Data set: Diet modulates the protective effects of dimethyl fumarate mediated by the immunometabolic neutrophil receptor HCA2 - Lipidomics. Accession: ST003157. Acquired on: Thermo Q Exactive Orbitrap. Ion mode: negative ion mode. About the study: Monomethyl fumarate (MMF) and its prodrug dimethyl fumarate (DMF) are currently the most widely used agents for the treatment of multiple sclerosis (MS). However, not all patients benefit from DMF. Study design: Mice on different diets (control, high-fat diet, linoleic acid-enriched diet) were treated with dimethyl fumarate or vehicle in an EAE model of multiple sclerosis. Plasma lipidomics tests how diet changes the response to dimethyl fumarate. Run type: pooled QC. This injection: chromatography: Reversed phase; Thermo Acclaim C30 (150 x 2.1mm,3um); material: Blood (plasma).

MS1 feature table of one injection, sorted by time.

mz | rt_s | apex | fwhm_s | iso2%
818.531 | 702 | 1.8e5 | 13 | -
890.629 | 702 | 1.8e5 | 13 | -
1652.220 | 702 | 1.8e5 | 26 | -
2521.784 | 702 | 1.6e5 | 20 | 89
1722.197 | 702 | 1.5e5 | 16 | -
2589.773 | 702 | 1.1e5 | 17 | -
758.572 | 705 | 8.9e5 | 20 | -
1828.190 | 705 | 8.3e5 | 17 | 63
913.582 | 705 | 6.1e5 | 13 | -
2503.812 | 705 | 5.9e5 | 13 | -
2528.819 | 705 | 5.5e5 | 13 | -
1630.204 | 705 | 5.4e5 | 17 | 43
1472.884 | 705 | 5.3e5 | 17 | -
871.626 | 705 | 5.2e5 | 29 | -
2571.800 | 705 | 4.3e5 | 17 | -
2596.804 | 705 | 4.2e5 | 13 | 56
980.675 | 705 | 3.7e5 | 13 | -
762.512 | 705 | 3.0e5 | 13 | -
788.546 | 705 | 2.4e5 | 13 | -
2639.782 | 705 | 2.4e5 | 17 | -
728.562 | 705 | 2.4e5 | 17 | -
1683.191 | 705 | 2.1e5 | 17 | -
2477.797 | 705 | 2.0e5 | 13 | -
2663.789 | 705 | 2.0e5 | 17 | -
1724.206 | 705 | 1.9e5 | 23 | 58
880.724 | 705 | 1.6e5 | 13 | -
901.638 | 705 | 1.5e5 | 19 | -
2614.779 | 705 | 1.4e5 | 13 | -
2455.802 | 705 | 1.3e5 | 14 | -
2683.761 | 705 | 1.3e5 | 23 | 108
2545.785 | 705 | 1.2e5 | 17 | -
1744.216 | 705 | 9.2e4 | 13 | -
1819.175 | 705 | 8.5e4 | 26 | -
1586.152 | 709 | 7.6e5 | 17 | 56
1804.189 | 709 | 7.4e5 | 26 | 74
846.580 | 709 | 6.2e5 | 29 | -
886.581 | 709 | 4.1e5 | 26 | -
800.562 | 709 | 3.7e5 | 14 | -
938.611 | 709 | 3.3e5 | 33 | -
1896.178 | 709 | 3.3e5 | 20 | 73
856.679 | 709 | 2.4e5 | 20 | -
2708.780 | 709 | 2.1e5 | 14 | -
1699.194 | 709 | 1.9e5 | 23 | -
954.569 | 709 | 1.6e5 | 32 | -
1659.196 | 709 | 1.5e5 | 19 | -
849.584 | 709 | 1.3e5 | 19 | -
932.602 | 709 | 1.2e5 | 14 | -
2776.758 | 709 | 1.2e5 | 23 | -
1767.180 | 709 | 1.2e5 | 40 | -
2658.760 | 709 | 1.2e5 | 17 | -
1600.191 | 709 | 1.1e5 | 17 | -
841.647 | 712 | 6.8e5 | 14 | 19
1872.176 | 712 | 4.2e5 | 23 | 56
910.520 | 712 | 3.4e5 | 13 | -
873.601 | 712 | 2.5e5 | 29 | -
1964.166 | 712 | 1.5e5 | 26 | 79
1008.556 | 712 | 7.7e4 | 23 | -
704.562 | 716 | 8.2e5 | 19 | -
1576.190 | 716 | 2.9e5 | 19 | 49
914.567 | 716 | 2.4e5 | 33 | 47
1940.165 | 716 | 2.2e5 | 33 | 82
835.607 | 716 | 2.0e5 | 16 | -
978.509 | 716 | 1.9e5 | 13 | -
1152.561 | 716 | 1.9e5 | 32 | -
906.586 | 716 | 1.8e5 | 19 | -
1713.186 | 716 | 1.7e5 | 32 | -
1914.154 | 716 | 1.3e5 | 39 | -
853.581 | 716 | 1.1e5 | 16 | -
1220.546 | 716 | 1.1e5 | 32 | -
1863.150 | 716 | 9.2e4 | 39 | -
1054.559 | 716 | 8.4e4 | 19 | -
2032.154 | 716 | 8.1e4 | 16 | -
1983.138 | 716 | 7.3e4 | 16 | -
1888.151 | 716 | 6.4e4 | 24 | -
1602.205 | 719 | 4.1e5 | 19 | 55
1672.205 | 719 | 2.3e5 | 12 | -
982.556 | 719 | 2.1e5 | 29 | 55
878.553 | 719 | 2.0e5 | 13 | -
1780.180 | 719 | 1.8e5 | 32 | -
1846.163 | 719 | 1.5e5 | 43 | 84
900.554 | 719 | 1.3e5 | 16 | -
2008.154 | 719 | 1.1e5 | 22 | 94
990.570 | 719 | 1.1e5 | 27 | -
833.571 | 719 | 1.1e5 | 12 | -
1628.220 | 719 | 1.0e5 | 12 | -
1795.163 | 719 | 9.5e4 | 19 | -
1793.199 | 719 | 6.3e4 | 12 | -
850.645 | 722 | 2.7e5 | 12 | -
1680.225 | 722 | 2.0e5 | 33 | 61
1807.193 | 722 | 2.0e5 | 29 | -
1748.213 | 722 | 1.6e5 | 16 | 77
1070.529 | 722 | 1.6e5 | 27 | -
1816.201 | 722 | 1.4e5 | 16 | 64
1009.579 | 722 | 1.2e5 | 22 | -
1190.534 | 722 | 6.8e4 | 18 | -
2076.139 | 722 | 6.8e4 | 12 | -
1998.125 | 722 | 6.2e4 | 20 | -
936.598 | 725 | 8.0e5 | 18 | -
752.562 | 725 | 7.4e5 | 13 | -
1128.560 | 725 | 6.9e5 | 27 | -
808.587 | 725 | 4.6e5 | 18 | -
1004.585 | 725 | 4.2e5 | 15 | -
926.571 | 725 | 3.9e5 | 20 | 22
1196.548 | 725 | 3.8e5 | 24 | 18
859.589 | 725 | 2.8e5 | 20 | -
1034.556 | 725 | 2.5e5 | 30 | -
1072.574 | 725 | 2.3e5 | 17 | -
815.632 | 725 | 2.2e5 | 13 | -
1050.543 | 725 | 1.7e5 | 22 | 50
1140.564 | 725 | 1.5e5 | 17 | 99
1118.527 | 725 | 1.1e5 | 24 | 43
1077.562 | 725 | 1.1e5 | 22 | -
1210.565 | 725 | 1.0e5 | 17 | -
837.585 | 725 | 7.8e4 | 24 | -
1884.184 | 725 | 7.5e4 | 20 | -
1741.181 | 725 | 7.5e4 | 12 | -
1264.534 | 728 | 2.4e5 | 24 | -
994.557 | 728 | 2.4e5 | 20 | -
674.515 | 728 | 1.8e5 | 12 | -
1062.544 | 728 | 1.6e5 | 20 | -
1102.542 | 728 | 1.5e5 | 30 | -
1332.522 | 728 | 1.5e5 | 24 | -
786.614 | 728 | 1.5e5 | 12 | -
740.608 | 728 | 1.4e5 | 11 | -
1130.527 | 728 | 1.2e5 | 15 | -
521.495 | 728 | 1.1e5 | 11 | -
901.586 | 728 | 1.0e5 | 14 | -
1170.530 | 728 | 1.0e5 | 26 | -
872.565 | 728 | 9.9e4 | 23 | -
1145.554 | 728 | 9.9e4 | 18 | -
1208.552 | 728 | 9.2e4 | 15 | -
1254.499 | 728 | 5.9e4 | 11 | -
1187.520 | 728 | 5.9e4 | 15 | -
1238.519 | 728 | 5.7e4 | 18 | -
1401.514 | 728 | 4.9e4 | 11 | -
860.546 | 731 | 4.1e5 | 14 | -
928.534 | 731 | 2.0e5 | 11 | -
772.634 | 731 | 1.6e5 | 14 | -
996.521 | 731 | 1.4e5 | 11 | -
957.574 | 734 | 4.5e5 | 11 | -
836.545 | 734 | 2.8e5 | 11 | -
768.520 | 734 | 2.7e5 | 14 | -
1025.562 | 734 | 2.1e5 | 11 | -
1093.550 | 734 | 1.7e5 | 11 | -
730.543 | 734 | 9.2e4 | 17 | -
885.605 | 734 | 8.5e4 | 14 | -
952.587 | 734 | 8.2e4 | 11 | -
1065.508 | 734 | 7.0e4 | 11 | -
940.549 | 734 | 7.0e4 | 18 | -
588.900 | 734 | 6.7e4 | 11 | -
912.539 | 736 | 8.8e5 | 11 | -
980.526 | 736 | 6.5e5 | 11 | -
738.511 | 736 | 4.4e5 | 14 | -
1048.514 | 736 | 3.7e5 | 11 | -
934.618 | 736 | 9.6e4 | 11 | -
520.912 | 736 | 6.4e4 | 11 | -
1171.534 | 736 | 6.2e4 | 11 | -
786.567 | 739 | 7.5e5 | 18 | -
866.631 | 739 | 6.7e5 | 22 | -
956.679 | 739 | 3.5e5 | 14 | -
1116.559 | 739 | 2.6e5 | 20 | -
902.562 | 739 | 1.1e5 | 12 | -
980.585 | 742 | 7.8e5 | 17 | -
834.569 | 742 | 6.3e5 | 22 | -
908.602 | 742 | 6.3e5 | 17 | 17
726.547 | 742 | 5.4e5 | 16 | -
814.600 | 742 | 5.2e5 | 16 | -
1048.574 | 742 | 4.5e5 | 16 | -
1018.602 | 742 | 4.2e5 | 24 | -
976.591 | 742 | 3.2e5 | 13 | -
1086.589 | 742 | 2.6e5 | 20 | -
1044.577 | 742 | 2.0e5 | 17 | -
1022.498 | 742 | 1.8e5 | 14 | -
1154.578 | 742 | 1.1e5 | 23 | -
1222.562 | 742 | 8.1e4 | 28 | -
822.604 | 746 | 7.4e5 | 17 | -
780.594 | 746 | 6.8e5 | 17 | -
886.522 | 746 | 6.5e5 | 14 | -
1616.865 | 746 | 6.0e5 | 21 | 51
343.995 | 746 | 5.9e5 | 61 | -
1514.883 | 746 | 5.0e5 | 11 | -
1549.380 | 746 | 4.9e5 | 14 | -
764.527 | 746 | 4.4e5 | 14 | -
2280.493 | 746 | 4.3e5 | 11 | 80
954.510 | 746 | 4.2e5 | 14 | -
982.693 | 746 | 4.1e5 | 14 | -
1522.902 | 746 | 3.5e5 | 14 | -
2318.506 | 746 | 2.9e5 | 11 | -
1652.225 | 746 | 2.1e5 | 14 | 68
1583.374 | 746 | 1.9e5 | 14 | -
1916.181 | 746 | 1.7e5 | 18 | -
2350.475 | 746 | 1.7e5 | 14 | -
1682.239 | 746 | 1.6e5 | 14 | -
370.225 | 746 | 1.6e5 | 14 | -
2277.503 | 746 | 1.6e5 | 14 | -
1589.174 | 746 | 1.6e5 | 22 | -
896.642 | 746 | 1.5e5 | 17 | -
1684.853 | 746 | 1.5e5 | 17 | -
835.526 | 746 | 1.4e5 | 13 | -
1900.207 | 746 | 1.3e5 | 17 | -
315.042 | 746 | 1.3e5 | 38 | -
1563.902 | 746 | 1.2e5 | 14 | -
870.551 | 746 | 1.2e5 | 16 | -
1720.209 | 746 | 1.2e5 | 14 | -
1788.201 | 746 | 8.8e4 | 17 | -
2292.491 | 750 | 9.1e5 | 14 | 108
1168.751 | 750 | 5.4e5 | 14 | -
1562.153 | 750 | 4.6e5 | 14 | 60
1656.222 | 750 | 4.3e5 | 14 | 60
780.557 | 750 | 4.1e5 | 20 | -
293.176 | 750 | 3.9e5 | 30 | -
1694.234 | 750 | 3.7e5 | 14 | 58
2360.477 | 750 | 3.5e5 | 14 | 104
1887.197 | 750 | 3.1e5 | 14 | -
1724.208 | 750 | 2.7e5 | 14 | 66
873.599 | 750 | 2.7e5 | 24 | -
1921.190 | 750 | 2.6e5 | 14 | -
1630.135 | 750 | 2.5e5 | 14 | 49
1955.186 | 750 | 2.3e5 | 14 | -
1955.682 | 750 | 2.3e5 | 14 | -
1762.224 | 750 | 1.7e5 | 14 | 73
1792.201 | 750 | 1.6e5 | 14 | 67
2428.460 | 750 | 1.5e5 | 14 | -
325.185 | 750 | 1.3e5 | 38 | -
1830.205 | 750 | 1.2e5 | 14 | 70
1860.177 | 750 | 1.0e5 | 17 | -
1943.181 | 750 | 7.7e4 | 18 | -
1736.205 | 753 | 5.9e5 | 18 | 70
1464.897 | 753 | 5.6e5 | 14 | -
915.602 | 753 | 5.6e5 | 21 | -
1804.190 | 753 | 4.4e5 | 14 | 69
810.604 | 753 | 3.7e5 | 34 | -
846.580 | 753 | 3.6e5 | 18 | 63
1872.176 | 753 | 2.8e5 | 14 | 58
1062.580 | 753 | 2.1e5 | 21 | -
982.555 | 753 | 1.6e5 | 18 | -
1940.167 | 753 | 1.4e5 | 18 | -
941.589 | 753 | 1.3e5 | 17 | -
378.154 | 753 | 1.2e5 | 35 | -
892.645 | 756 | 4.9e5 | 20 | -
702.547 | 756 | 3.5e5 | 31 | -
914.567 | 756 | 2.1e5 | 14 | -
1709.240 | 756 | 1.3e5 | 21 | -
906.624 | 760 | 5.2e5 | 16 | -
965.621 | 760 | 4.2e5 | 13 | -
564.537 | 763 | 6.9e5 | 13 | -
871.623 | 763 | 5.7e5 | 40 | -
1591.853 | 763 | 5.6e5 | 13 | -
1277.810 | 763 | 5.4e5 | 13 | -
943.571 | 763 | 3.5e5 | 13 | -
939.611 | 763 | 2.7e5 | 17 | -
820.614 | 763 | 2.4e5 | 13 | -
2266.475 | 763 | 2.2e5 | 13 | -
1849.184 | 763 | 2.2e5 | 13 | -
1619.199 | 763 | 2.1e5 | 23 | -
879.605 | 763 | 1.9e5 | 27 | -
1633.961 | 763 | 9.7e4 | 13 | -
2242.473 | 766 | 9.1e5 | 16 | 96
1662.184 | 766 | 6.2e5 | 16 | 66
2311.468 | 766 | 4.7e5 | 13 | -
1645.217 | 766 | 4.7e5 | 13 | -
756.593 | 766 | 2.9e5 | 16 | -
1659.229 | 766 | 2.7e5 | 23 | -
864.611 | 766 | 2.4e5 | 16 | -
1782.201 | 766 | 2.0e5 | 17 | -
1685.239 | 766 | 1.4e5 | 17 | -
1537.546 | 770 | 5.2e5 | 14 | -
1143.744 | 770 | 4.7e5 | 13 | -
820.550 | 770 | 4.4e5 | 20 | -
1591.240 | 770 | 4.1e5 | 16 | 48
2381.798 | 770 | 3.5e5 | 10 | 81
1438.882 | 770 | 3.1e5 | 14 | -
794.534 | 770 | 3.1e5 | 14 | -
1572.039 | 770 | 2.9e5 | 14 | -
653.586 | 770 | 2.9e5 | 13 | -
799.604 | 770 | 2.9e5 | 20 | -
2449.794 | 770 | 2.8e5 | 13 | -
1605.226 | 770 | 2.8e5 | 13 | -
1617.256 | 770 | 2.7e5 | 19 | -
1584.941 | 770 | 2.7e5 | 14 | -
1672.230 | 770 | 1.7e5 | 20 | -
747.519 | 770 | 1.4e5 | 17 | -
1632.220 | 770 | 1.2e5 | 19 | -
2519.784 | 770 | 1.2e5 | 23 | -
1540.169 | 773 | 8.5e5 | 13 | -
876.636 | 773 | 5.9e5 | 19 | -
914.613 | 773 | 5.7e5 | 30 | -
794.570 | 773 | 5.3e5 | 13 | -
1514.150 | 773 | 5.2e5 | 13 | -
849.595 | 773 | 5.1e5 | 30 | -
978.542 | 773 | 5.0e5 | 19 | 26
894.621 | 773 | 5.0e5 | 17 | 28
1610.184 | 773 | 3.8e5 | 19 | 95
1634.234 | 773 | 3.5e5 | 19 | -
2435.835 | 773 | 2.4e5 | 13 | -
1608.155 | 773 | 2.3e5 | 13 | -
1702.221 | 773 | 2.3e5 | 23 | -
962.569 | 773 | 2.3e5 | 26 | -
2397.775 | 773 | 2.0e5 | 13 | -
1046.525 | 773 | 1.9e5 | 36 | -
2466.775 | 773 | 1.5e5 | 19 | -
2491.817 | 773 | 1.4e5 | 13 | -
1080.784 | 773 | 1.3e5 | 16 | -
1766.149 | 773 | 1.3e5 | 16 | -
1835.140 | 773 | 1.1e5 | 19 | -
2498.853 | 777 | 6.0e5 | 16 | -
832.503 | 777 | 5.4e5 | 19 | -
773.534 | 777 | 3.9e5 | 19 | -
1666.330 | 777 | 3.7e5 | 12 | -
832.739 | 777 | 2.7e5 | 19 | -
1486.903 | 777 | 2.3e5 | 13 | -
1251.791 | 777 | 2.2e5 | 12 | -
870.677 | 777 | 2.0e5 | 19 | -
1637.206 | 777 | 1.6e5 | 19 | -
1705.196 | 777 | 1.6e5 | 26 | -
2557.795 | 777 | 1.4e5 | 19 | -
1132.609 | 777 | 1.3e5 | 16 | -
1750.171 | 777 | 1.3e5 | 16 | -
2489.823 | 777 | 1.2e5 | 13 | -
1019.541 | 777 | 1.0e5 | 12 | -
1614.187 | 777 | 9.6e4 | 13 | -
971.664 | 780 | 9.0e5 | 12 | 21
832.675 | 780 | 7.5e5 | 16 | -
2543.785 | 780 | 6.8e5 | 23 | -
778.578 | 780 | 6.3e5 | 29 | -
836.582 | 780 | 4.3e5 | 29 | -
2611.768 | 780 | 3.6e5 | 19 | -
2566.840 | 780 | 2.9e5 | 16 | -
1678.167 | 780 | 2.8e5 | 23 | 70
2634.821 | 780 | 2.3e5 | 12 | 109
840.574 | 780 | 1.9e5 | 26 | -
2454.925 | 780 | 1.7e5 | 12 | -
946.588 | 780 | 1.3e5 | 23 | -
1818.160 | 780 | 1.1e5 | 12 | -
2628.784 | 780 | 9.7e4 | 12 | -
2535.752 | 780 | 8.8e4 | 16 | -
991.635 | 783 | 9.3e5 | 23 | 20
1779.245 | 783 | 7.0e5 | 16 | 55
1847.228 | 783 | 3.9e5 | 19 | 55
1770.209 | 783 | 1.8e5 | 23 | -
2679.759 | 783 | 1.7e5 | 23 | -
1030.555 | 783 | 1.7e5 | 30 | -
2703.811 | 783 | 1.6e5 | 13 | -
2748.738 | 783 | 1.5e5 | 23 | -
1746.159 | 783 | 1.5e5 | 26 | 97
810.567 | 783 | 1.3e5 | 13 | -
937.661 | 783 | 1.3e5 | 23 | -
1773.179 | 783 | 1.3e5 | 16 | -
2626.784 | 783 | 1.1e5 | 12 | -
1838.198 | 783 | 9.5e4 | 12 | -
2560.800 | 783 | 9.4e4 | 12 | -
1697.251 | 783 | 6.8e4 | 19 | -
908.640 | 786 | 6.3e5 | 19 | 23
1892.162 | 786 | 5.1e5 | 16 | 55
890.568 | 786 | 4.0e5 | 33 | 39
1059.623 | 786 | 3.5e5 | 23 | -
958.557 | 786 | 3.4e5 | 19 | 41
982.599 | 786 | 2.8e5 | 39 | -
1960.150 | 786 | 2.8e5 | 16 | 72
1127.610 | 786 | 2.1e5 | 20 | -
1915.219 | 786 | 2.0e5 | 13 | 54
1050.589 | 786 | 2.0e5 | 26 | -
985.576 | 786 | 1.3e5 | 31 | -
1983.202 | 786 | 1.2e5 | 20 | -
1114.511 | 786 | 1.0e5 | 23 | -
786.600 | 786 | 7.7e4 | 29 | -
1907.177 | 786 | 7.6e4 | 20 | -
829.584 | 786 | 7.0e4 | 31 | -
2706.789 | 786 | 7.0e4 | 16 | -
1172.547 | 789 | 6.3e5 | 28 | 21
1240.534 | 789 | 3.2e5 | 38 | -
1026.544 | 789 | 2.7e5 | 16 | -
1094.530 | 789 | 1.9e5 | 20 | -
1308.522 | 789 | 1.9e5 | 37 | -
2028.135 | 789 | 1.7e5 | 20 | -
917.586 | 789 | 1.7e5 | 40 | -
1118.577 | 789 | 1.6e5 | 28 | -
1053.562 | 789 | 1.4e5 | 43 | -
1186.565 | 789 | 1.2e5 | 30 | -
1162.517 | 789 | 1.0e5 | 28 | -
1195.601 | 789 | 9.7e4 | 28 | -
1254.552 | 789 | 8.5e4 | 30 | -
976.629 | 789 | 7.2e4 | 17 | -
1465.973 | 789 | 6.7e4 | 28 | -
1242.538 | 789 | 5.8e4 | 30 | -
860.584 | 793 | 7.9e5 | 17 | 15
1714.218 | 793 | 3.1e5 | 14 | 46
1211.803 | 793 | 2.9e5 | 17 | -
1782.206 | 793 | 2.4e5 | 14 | 56
718.541 | 793 | 2.3e5 | 14 | -
1850.195 | 793 | 1.7e5 | 17 | 64
1548.878 | 793 | 1.7e5 | 14 | 91
1918.181 | 793 | 1.4e5 | 17 | -
928.571 | 793 | 1.3e5 | 14 | -
940.631 | 793 | 8.7e4 | 31 | -
2055.160 | 793 | 7.5e4 | 19 | -
827.568 | 793 | 6.7e4 | 43 | -
796.551 | 796 | 6.6e5 | 17 | -
866.630 | 796 | 5.9e5 | 22 | -
864.537 | 796 | 2.7e5 | 17 | -
